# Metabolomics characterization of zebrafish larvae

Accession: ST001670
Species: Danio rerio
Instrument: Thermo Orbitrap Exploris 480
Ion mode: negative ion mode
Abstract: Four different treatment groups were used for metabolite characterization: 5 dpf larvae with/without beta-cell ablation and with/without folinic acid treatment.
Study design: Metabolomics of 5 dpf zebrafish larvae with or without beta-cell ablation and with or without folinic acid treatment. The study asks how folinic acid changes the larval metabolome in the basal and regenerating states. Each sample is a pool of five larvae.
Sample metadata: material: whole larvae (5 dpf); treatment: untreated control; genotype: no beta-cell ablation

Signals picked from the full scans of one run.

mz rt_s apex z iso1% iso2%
93.021 847 7.6e4 - - -
120.032 851 2.7e5 - - -
93.021 851 1.1e5 - - -
202.091 851 6.9e4 - - -
126.965 856 2.5e5 - - -
93.021 856 8.4e4 1 6 -
126.965 871 2.4e5 - - -
93.021 871 1.1e5 - - -
80.002 871 7.1e4 - - -
126.965 877 2.2e5 - - -
126.965 896 2.6e5 - - -
120.032 896 2.4e5 - - -
93.021 896 1.2e5 - - -
80.002 896 6.8e4 - - -
126.965 901 2.9e5 - - -
120.032 901 2.2e5 - - -
93.021 901 9.7e4 - - -
126.965 906 2.5e5 - - -
93.021 907 7.0e4 - - -
93.021 917 8.1e4 - - -
126.965 925 4.2e5 - - -
147.959 926 1.4e5 - - -
80.002 926 6.4e4 - - -
126.965 929 3.0e5 - - -
120.032 936 2.4e5 - - -
93.021 936 8.4e4 - - -
202.090 936 6.5e4 1 16 -
93.021 942 6.9e4 - - -
126.965 946 4.0e5 - - -
120.032 946 2.4e5 - - -
93.021 961 1.1e5 - - -
126.965 965 3.2e5 - - -
126.965 971 2.7e5 - - -
126.965 981 3.5e5 - - -
120.032 981 2.6e5 - - -
93.021 981 1.2e5 1 5 -
80.002 981 8.3e4 - - -
120.032 986 2.3e5 - - -
80.002 986 7.0e4 - - -
126.965 996 3.4e5 - - -
120.032 996 2.3e5 - - -
80.002 1001 7.3e4 1 4 -
126.965 1006 3.4e5 - - -
126.965 1010 4.0e5 - - -
120.032 1011 2.1e5 - - -
